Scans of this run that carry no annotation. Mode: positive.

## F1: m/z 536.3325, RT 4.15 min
<mz_array>104.0792 124.9743 184.0534 185.0569 518.3208 519.3240</mz_array>
<intensity_array>111 49 999 76 115 41</intensity_array>

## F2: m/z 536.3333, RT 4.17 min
<mz_array>104.0791 124.9742 184.0533 185.0568 449.2827 518.3211 519.3239</mz_array>
<intensity_array>209 42 999 72 72 232 70</intensity_array>

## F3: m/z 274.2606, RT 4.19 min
<mz_array>70.0328 71.0538 88.0457 102.0635 106.0584 212.2191 230.2315 256.2489 257.2525 274.2603</mz_array>
<intensity_array>30 8 98 47 104 13 32 185 33 999</intensity_array>

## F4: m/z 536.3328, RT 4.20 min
<mz_array>86.0660 104.0793 184.0535 185.0564 277.2000 290.2015 449.2836 518.3203 519.3256 533.3152 534.3160 536.3405</mz_array>
<intensity_array>49 221 999 77 43 60 90 159 56 52 87 83</intensity_array>

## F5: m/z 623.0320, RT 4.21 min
<mz_array>289.9316 331.9433 351.9513 393.9630 395.9581 413.9684 415.9644 455.9837 457.9736 475.9914 477.9856 540.0034 541.0041 558.0143 620.3776 621.3922 623.0319</mz_array>
<intensity_array>51 82 59 140 50 89 86 134 44 175 251 824 70 273 44 43 999</intensity_array>

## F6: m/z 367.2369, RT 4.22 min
<mz_array>81.0401 95.0567 107.0579 109.0738 121.0735 131.0619 135.0553 147.0931 161.1117 169.0785 171.0968 197.0716 219.1189 285.1772 337.1917 365.1646 365.2203 367.2357</mz_array>
<intensity_array>45 73 39 47 54 45 34 45 35 35 42 39 32 32 33 42 118 999</intensity_array>

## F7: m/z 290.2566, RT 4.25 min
<mz_array>88.0460 91.0244 93.0391 95.0561 105.0412 118.0600 119.0602 122.0561 151.0904 177.0699 242.2320 243.2341 290.2573</mz_array>
<intensity_array>184 52 50 47 44 84 42 46 44 41 999 133 266</intensity_array>

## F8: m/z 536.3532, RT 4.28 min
<mz_array>184.0538 433.2867 434.2896 449.2823 450.2862 451.2870 477.2784 536.3526</mz_array>
<intensity_array>87 198 53 999 283 44 61 147</intensity_array>

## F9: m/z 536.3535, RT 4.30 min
<mz_array>184.0534 433.2859 434.2902 449.2825 450.2857 451.2882 459.2659 477.2776 536.3524</mz_array>
<intensity_array>52 212 57 999 325 51 53 55 191</intensity_array>

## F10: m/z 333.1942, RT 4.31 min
<mz_array>81.0381 107.0601 109.0755 121.0737 125.0704 131.0619 133.0747 145.0767 157.0783 163.0556 171.0599 187.0908 197.1117 269.1763 271.1915 315.1837 331.1794 333.1927</mz_array>
<intensity_array>162 193 160 175 147 172 147 223 176 140 197 145 230 144 184 204 224 999</intensity_array>

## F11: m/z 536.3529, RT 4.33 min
<mz_array>184.0533 431.2706 433.2871 434.2894 447.2661 448.2696 449.2819 450.2857 451.2881 459.2671 477.2785 536.3523</mz_array>
<intensity_array>63 67 207 56 360 85 999 270 48 117 110 178</intensity_array>

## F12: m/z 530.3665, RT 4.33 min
<mz_array>144.0795 236.1331 237.1369 290.1469 304.1651 346.2121 401.2695 412.2621 431.2731 442.2727 447.2666 448.2713 494.3440 496.3601 497.3622 512.3539 530.3610</mz_array>
<intensity_array>41 999 148 198 79 74 89 43 78 152 508 58 53 230 67 115 43</intensity_array>

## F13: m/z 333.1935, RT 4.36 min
<mz_array>91.0231 95.0576 98.9570 107.0566 117.0431 119.0594 131.0600 145.0782 149.0751 151.0915 159.0956 163.0538 163.0916 173.0756 173.1104 279.1602 331.1819 333.1933</mz_array>
<intensity_array>20 24 30 37 22 21 25 39 26 28 45 20 25 26 28 20 37 999</intensity_array>

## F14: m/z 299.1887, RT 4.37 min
<mz_array>105.0425 131.0598 145.0774 146.0815 147.0926 169.0798 171.0967 185.1115 197.1129 284.1635 299.1880</mz_array>
<intensity_array>41 78 999 128 59 94 49 47 79 91 340</intensity_array>

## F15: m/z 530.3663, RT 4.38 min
<mz_array>144.0779 236.1333 237.1366 290.1468 304.1638 384.2307 401.2699 402.2420 403.2446 431.2698 447.2656 496.3594 497.3632 512.3540 513.3561</mz_array>
<intensity_array>42 999 118 136 40 44 43 246 65 45 184 226 69 144 49</intensity_array>

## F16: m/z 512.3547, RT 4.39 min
<mz_array>236.1334 237.1369 453.3145 494.3433 496.3593 512.3549</mz_array>
<intensity_array>999 116 74 111 76 894</intensity_array>

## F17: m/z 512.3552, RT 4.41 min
<mz_array>236.1333 237.1372 494.3438 496.3592 497.3609 512.3542</mz_array>
<intensity_array>999 106 74 217 51 608</intensity_array>

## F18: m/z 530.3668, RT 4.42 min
<mz_array>144.0782 236.1332 237.1365 290.1475 384.2289 402.2420 403.2455 442.2747 447.2639 478.3493 494.3437 496.3591 497.3622 512.3552 513.3587</mz_array>
<intensity_array>60 999 113 81 100 761 189 91 134 47 63 381 99 293 82</intensity_array>

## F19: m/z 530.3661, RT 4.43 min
<mz_array>144.0784 160.0745 234.1179 236.1333 237.1369 290.1476 384.2301 402.2423 403.2460 447.2688 478.3471 494.3442 496.3585 497.3628 512.3550 513.3578</mz_array>
<intensity_array>53 68 41 999 129 120 91 528 147 56 51 64 329 101 224 73</intensity_array>

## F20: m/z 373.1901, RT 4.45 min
<mz_array>95.0561 109.0738 119.0586 121.0751 131.0611 135.0567 137.0354 137.0734 161.0405 175.0525 187.0569 205.0687 207.1186 283.1458 301.1587 325.1689 371.1804 373.1907</mz_array>
<intensity_array>68 110 132 72 105 100 255 83 68 74 68 70 77 90 101 86 138 999</intensity_array>

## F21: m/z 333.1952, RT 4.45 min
<mz_array>93.0393 95.0577 105.0423 121.0767 131.0612 133.0770 143.0629 145.0778 149.0731 165.0691 171.0945 187.0899 201.1459 213.1083 232.1914 299.1892 331.1755 333.1933</mz_array>
<intensity_array>276 378 589 307 432 452 385 482 518 434 299 304 339 290 276 419 336 999</intensity_array>

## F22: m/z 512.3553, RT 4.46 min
<mz_array>144.0778 236.1335 237.1373 494.3450 496.3593 498.3745 512.3553</mz_array>
<intensity_array>46 999 120 62 121 48 510</intensity_array>

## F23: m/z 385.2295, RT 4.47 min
<mz_array>109.0743 131.0608 133.0767 145.0777 146.0815 147.0925 157.0783 161.1106 171.0955 183.0975 197.1141 252.1723 385.2288</mz_array>
<intensity_array>50 46 76 999 124 59 57 53 57 60 44 57 367</intensity_array>

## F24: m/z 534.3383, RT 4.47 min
<mz_array>95.0569 145.0777 184.0533 236.1331 319.1794 335.2072 385.2284 431.2693 433.2867 447.2662 448.2718 449.2816 450.2884 451.2960 475.2594 477.2776 531.2906 534.3395</mz_array>
<intensity_array>80 84 131 114 74 93 101 185 237 999 246 867 217 156 155 87 180 124</intensity_array>

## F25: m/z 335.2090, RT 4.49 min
<mz_array>91.0257 95.0562 105.0413 117.0428 119.0582 121.0743 131.0612 133.0775 135.0947 149.0730 157.0799 159.0929 169.0797 199.0945 205.1033 315.1817 333.1926 335.2093</mz_array>
<intensity_array>38 88 46 54 39 43 63 64 36 47 67 84 38 44 39 48 423 999</intensity_array>

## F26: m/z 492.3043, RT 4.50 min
<mz_array>86.0662 104.0788 124.9752 145.0804 147.0196 184.0537 185.0587 266.0440 268.0420 360.0533 459.1251 460.1302 461.1231 462.1302 474.2899 489.3126 490.3152 492.3071</mz_array>
<intensity_array>68 171 57 44 89 999 53 233 61 48 306 57 114 46 53 59 48 84</intensity_array>

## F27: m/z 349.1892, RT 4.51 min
<mz_array>81.0387 107.0587 111.0528 131.0610 133.0745 135.0921 139.0525 143.0618 145.0771 171.0952 173.1126 199.0975 201.0724 219.0854 261.0944 315.1827 347.2049 349.1890</mz_array>
<intensity_array>46 48 53 65 46 66 49 48 54 120 49 51 70 75 65 48 81 999</intensity_array>

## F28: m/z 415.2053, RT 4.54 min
<mz_array>91.0248 107.0585 119.0596 120.0629 135.0560</mz_array>
<intensity_array>45 115 999 132 147</intensity_array>

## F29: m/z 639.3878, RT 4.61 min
<mz_array>331.1778 332.1812 335.2095</mz_array>
<intensity_array>999 167 141</intensity_array>

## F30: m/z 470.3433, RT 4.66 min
<mz_array>236.1334 237.1371 452.3319 470.3428</mz_array>
<intensity_array>999 120 101 296</intensity_array>

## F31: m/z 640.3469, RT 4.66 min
<mz_array>188.0721 220.0194 331.1778 332.1813 333.1916 335.2077 337.2635 338.2670</mz_array>
<intensity_array>57 140 483 71 54 55 999 247</intensity_array>

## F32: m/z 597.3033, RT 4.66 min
<mz_array>95.0567 98.9551 154.9874 261.0208 263.2222 337.2633 338.2670</mz_array>
<intensity_array>58 74 150 43 76 999 245</intensity_array>

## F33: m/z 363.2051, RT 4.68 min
<mz_array>91.0235 107.0557 109.0751 119.0593 133.0773 145.0778 147.0907 157.0813 185.1117 215.1616 285.1716 301.2105 313.1666 331.1744 345.1911 361.1909 361.2297 363.2036</mz_array>
<intensity_array>57 64 103 64 71 94 57 70 60 73 98 72 145 92 85 107 88 999</intensity_array>

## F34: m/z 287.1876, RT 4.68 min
<mz_array>131.0604 143.0626 161.1105 171.0595 172.0632 187.0924 209.1146 211.0929 213.1098 214.1129 226.1178 227.1253 269.1745 287.1870</mz_array>
<intensity_array>82 65 42 999 103 40 53 70 884 114 124 290 69 95</intensity_array>

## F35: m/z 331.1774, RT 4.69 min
<mz_array>81.0392 93.0410 95.0566 105.0426 133.0762 149.0360 277.2035 284.0544 285.0643 286.0682 296.0565 297.0590 299.0426 313.0589 314.0658 315.0688 329.0905 331.1769</mz_array>
<intensity_array>79 86 70 100 57 137 73 170 355 105 289 71 78 495 999 195 746 231</intensity_array>

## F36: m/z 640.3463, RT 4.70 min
<mz_array>122.0344 140.0466 152.0481 170.0604 188.0722 189.0750 206.0839 220.0198 294.0622 337.2639 338.2669 538.2897 539.2925 556.3009 557.3052 586.3138 604.3245</mz_array>
<intensity_array>115 98 182 62 410 42 82 90 92 999 234 155 53 368 119 59 71</intensity_array>

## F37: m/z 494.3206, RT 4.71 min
<mz_array>86.0669 104.0790 124.9750 151.0524 184.0536 185.0564 236.1342 311.2463 389.2591 405.2541 406.2580 492.3245 494.3245</mz_array>
<intensity_array>57 261 85 40 999 69 47 50 115 790 190 116 136</intensity_array>

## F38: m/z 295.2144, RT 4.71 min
<mz_array>81.0390 95.0209 95.0567 105.0430 107.0576 119.0611 121.0383 121.0756 135.0930 149.0730 159.0621 163.0918 165.1069 171.0605 177.1048 179.1235 237.1343 293.1987</mz_array>
<intensity_array>59 88 85 75 75 43 69 47 60 54 52 44 108 64 55 51 42 999</intensity_array>

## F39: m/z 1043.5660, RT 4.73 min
<mz_array>88.0097 106.0225 154.9877 173.0004 245.2110 260.0385 263.2228 337.2637 338.2674 350.2596 417.2337 504.2688 505.2713 522.2795 523.2834</mz_array>
<intensity_array>48 107 86 44 42 60 178 999 210 94 147 221 63 569 156</intensity_array>

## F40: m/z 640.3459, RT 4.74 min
<mz_array>122.0342 140.0470 152.0472 170.0599 188.0725 206.0845 220.0186 294.0630 333.1933 337.2639 338.2668 538.2904 539.2943 556.3018 557.3047 586.3134</mz_array>
<intensity_array>80 113 66 48 301 69 79 75 187 999 243 181 69 391 142 42</intensity_array>

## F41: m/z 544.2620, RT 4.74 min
<mz_array>120.9402 176.9730 184.0535 189.9682 194.9840 207.9806 337.2637 338.2686 377.2572 439.2160 455.1809 457.2271 458.2318 459.2346 473.1929 474.1974 541.3074 544.2609</mz_array>
<intensity_array>128 76 177 61 174 246 587 158 60 260 71 999 316 53 371 95 63 299</intensity_array>

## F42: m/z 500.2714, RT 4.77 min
<mz_array>81.0380 95.0556 97.0733 120.9400 133.0746 147.0940 163.9877 313.2610 314.2650 331.2120 333.2297 337.2641 338.2716 359.2452 457.2258 497.2851 498.2847 500.2787</mz_array>
<intensity_array>72 93 80 501 99 71 310 415 82 90 121 999 231 92 459 278 174 115</intensity_array>

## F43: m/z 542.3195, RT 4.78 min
<mz_array>86.0664 146.9586 184.0538 337.2639 338.2673 359.2461 367.2496 483.2440 484.2476 542.3192</mz_array>
<intensity_array>94 999 127 686 187 75 43 581 157 266</intensity_array>

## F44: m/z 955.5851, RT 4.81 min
<mz_array>216.0454 263.2236 306.2678 337.2639 338.2675 417.2341 460.2773 461.2811 478.2886 479.2918 480.2941</mz_array>
<intensity_array>43 41 56 824 183 46 250 72 999 259 42</intensity_array>

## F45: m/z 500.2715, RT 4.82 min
<mz_array>120.9404 194.9836 333.2295 337.2640 338.2668 377.2578 439.2155 457.2278 458.2314 473.1945 497.2835 500.2700</mz_array>
<intensity_array>71 110 83 256 70 52 154 999 228 133 47 104</intensity_array>

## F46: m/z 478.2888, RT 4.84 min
<mz_array>81.0393 95.0567 109.0741 123.0909 154.9876 263.2230 306.2689 307.2687 337.2636 338.2669</mz_array>
<intensity_array>53 63 70 47 50 58 167 50 999 278</intensity_array>

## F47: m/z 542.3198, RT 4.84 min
<mz_array>86.0667 104.0793 146.9586 337.2631 483.2444 484.2480 485.2505 542.3189</mz_array>
<intensity_array>43 321 196 119 999 270 47 158</intensity_array>

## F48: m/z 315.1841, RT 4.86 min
<mz_array>131.0608 145.0416 147.0573 157.0426 171.0594 187.0920 188.0956 199.0934 209.1148 213.1098 227.1263 269.1763 315.1841</mz_array>
<intensity_array>50 67 80 62 120 999 121 155 56 152 79 48 141</intensity_array>

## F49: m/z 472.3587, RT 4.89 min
<mz_array>144.0783 236.1332 237.1365 454.3475 472.3585</mz_array>
<intensity_array>41 999 118 82 306</intensity_array>

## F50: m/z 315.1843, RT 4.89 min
<mz_array>131.0611 145.0411 147.0572 157.0433 171.0596 187.0919 188.0943 196.9811 199.0932 209.1136 211.9937 213.1106 227.1260 282.0755 315.1835</mz_array>
<intensity_array>67 78 73 68 125 999 122 47 158 50 47 154 79 140 124</intensity_array>

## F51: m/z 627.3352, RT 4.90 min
<mz_array>95.0576 203.0346 291.1798 313.1622 325.2048 337.2608 347.2086 357.1920 359.2097 361.1924 361.2298 465.2747 466.2856 542.0089 624.0342 625.3245 625.3741 627.3359</mz_array>
<intensity_array>22 49 53 35 80 21 22 23 46 25 24 162 51 25 112 28 64 999</intensity_array>

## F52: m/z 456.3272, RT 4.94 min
<mz_array>81.0394 95.0571 102.0270 107.0583 130.0616 133.0751 148.0736 158.0586 176.0714 194.0834 195.0865 313.2625 318.2667 337.2632 338.2660 364.2762 365.2801 456.3274</mz_array>
<intensity_array>44 53 283 41 72 46 486 125 77 999 82 107 60 196 44 551 144 90</intensity_array>

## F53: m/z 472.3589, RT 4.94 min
<mz_array>144.0791 236.1332 237.1367 454.3478 455.3513 472.3587</mz_array>
<intensity_array>57 999 128 169 57 859</intensity_array>

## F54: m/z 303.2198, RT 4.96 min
<mz_array>117.0436 129.0444 145.0412 157.0425 159.0585 159.0947 171.0591 173.0753 187.0920 188.0954 199.0930 213.1098 301.2045</mz_array>
<intensity_array>65 44 55 72 51 54 95 61 999 128 102 114 79</intensity_array>

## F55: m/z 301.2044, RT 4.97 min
<mz_array>117.0439 129.0450 143.0617 145.0414 157.0432 159.0589 159.0956 171.0598 173.0750 187.0922 188.0957 199.0934 213.1101 301.2047</mz_array>
<intensity_array>70 43 42 64 70 49 49 97 66 999 100 108 104 56</intensity_array>

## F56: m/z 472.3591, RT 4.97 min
<mz_array>136.9068 144.0782 154.9201 208.0995 228.9629 236.1336 237.1374 319.1841 337.1947 454.3460 455.1817 472.3592</mz_array>
<intensity_array>57 45 41 48 42 999 126 52 88 142 74 723</intensity_array>

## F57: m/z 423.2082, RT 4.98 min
<mz_array>121.0766 140.9935 151.0540 155.0639 159.0948 169.0802 173.1114 197.1147 199.1268 225.1464 226.1541 267.1980 268.1985 323.1863 407.2125 407.2878 408.2167 423.2083</mz_array>
<intensity_array>23 27 24 77 33 23 47 61 22 61 33 38 24 33 435 32 79 999</intensity_array>

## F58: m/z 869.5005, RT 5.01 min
<mz_array>154.9876 263.2232 337.2639 338.2675 433.2843 520.3589</mz_array>
<intensity_array>51 79 999 227 51 153</intensity_array>

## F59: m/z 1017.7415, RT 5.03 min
<mz_array>417.2908 433.2872 434.2911 520.3585 521.3618 522.3634</mz_array>
<intensity_array>69 195 49 999 291 63</intensity_array>

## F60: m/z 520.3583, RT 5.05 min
<mz_array>184.0534 417.2904 418.2951 433.2868 434.2904 520.3580</mz_array>
<intensity_array>170 158 45 999 288 173</intensity_array>

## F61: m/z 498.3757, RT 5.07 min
<mz_array>144.0784 236.1335 237.1367 480.3643 481.3676 498.3757</mz_array>
<intensity_array>48 999 122 195 66 892</intensity_array>

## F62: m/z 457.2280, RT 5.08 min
<mz_array>81.0391 109.0745 120.9401 121.0749 123.0925 173.1107 176.9733 194.0836 194.9835 236.1341 269.1543 337.2638 338.2676 353.1908 364.2715 377.2579 439.2131 457.2270</mz_array>
<intensity_array>127 104 165 134 122 109 90 121 388 234 108 750 191 128 100 132 93 999</intensity_array>

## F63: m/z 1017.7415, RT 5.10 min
<mz_array>417.2897 433.2874 434.2931 498.3760 520.3585 521.3613 522.3586</mz_array>
<intensity_array>81 189 46 53 999 285 142</intensity_array>

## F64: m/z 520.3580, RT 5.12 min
<mz_array>184.0531 417.2909 418.2956 433.2869 434.2904 435.2948 520.3575</mz_array>
<intensity_array>70 169 45 999 283 42 194</intensity_array>

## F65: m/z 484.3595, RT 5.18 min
<mz_array>84.0511 102.0277 130.0619 176.1081 187.0171 188.0212 222.1165 236.1316 317.2340 318.2367 325.2035 326.2065 351.1714 369.1887 465.2945 481.2881 482.2921 484.3595</mz_array>
<intensity_array>104 71 143 149 314 58 417 70 999 414 311 72 75 60 66 368 268 265</intensity_array>

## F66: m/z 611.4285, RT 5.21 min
<mz_array>195.0975 317.1971 318.2014 321.1961 377.3119 378.3140 609.3701 609.4337</mz_array>
<intensity_array>53 999 236 42 396 87 62 49</intensity_array>

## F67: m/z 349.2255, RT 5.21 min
<mz_array>81.0402 95.0587 109.0747 149.0693 347.1994 349.2257</mz_array>
<intensity_array>39 28 66 29 59 999</intensity_array>

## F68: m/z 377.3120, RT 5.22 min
<mz_array>69.0377 83.0557 107.0584 109.0748 142.0527 157.0788 158.0820 159.0947 171.0970 183.0965 197.1142 199.1279 211.1284 225.1464 237.1474 252.1723 253.1784 377.3128</mz_array>
<intensity_array>112 79 93 97 118 999 140 535 88 89 115 87 101 81 83 196 113 471</intensity_array>

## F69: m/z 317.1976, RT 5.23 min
<mz_array>107.0573 123.0543 133.0758 135.0593 147.0958 148.0973 149.0738 163.0878 171.0986 175.0890 187.0923 199.0921 199.1297 227.1230 243.1952 269.1838 315.1859 317.1972</mz_array>
<intensity_array>77 53 131 46 67 47 61 47 60 46 119 82 53 60 47 80 46 999</intensity_array>

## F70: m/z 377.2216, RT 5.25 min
<mz_array>81.0395 145.0772 149.1090 157.0794 159.0941 253.1769 313.1661 314.1702 345.1946 346.1964 375.2969 377.2219</mz_array>
<intensity_array>13 14 13 19 21 14 303 50 146 21 13 999</intensity_array>

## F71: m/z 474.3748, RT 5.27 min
<mz_array>144.0783 236.1333 237.1367 456.3630 457.3669 474.3745</mz_array>
<intensity_array>55 999 120 148 43 668</intensity_array>

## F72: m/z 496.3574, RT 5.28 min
<mz_array>236.1335 237.1365 393.2891 409.2856 410.2892 480.3635 482.3797 496.3559</mz_array>
<intensity_array>999 61 43 283 70 50 97 53</intensity_array>

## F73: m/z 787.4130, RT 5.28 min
<mz_array>184.0542 287.0612 533.1458 541.3333 542.3355 543.3427 785.4849 787.4123</mz_array>
<intensity_array>15 13 31 116 31 5 11 999</intensity_array>

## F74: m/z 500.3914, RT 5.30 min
<mz_array>236.1333 237.1365 482.3795 498.3746 500.3912</mz_array>
<intensity_array>999 119 78 96 323</intensity_array>

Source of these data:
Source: Cortinarius anomalus
Instrument: impact HD
This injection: material: mushroom fruiting body tissue; setting: wild collected, mushroom festival, rural; extract: methanol
Data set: Mount Pisgah Mushrooms 2019 Samples
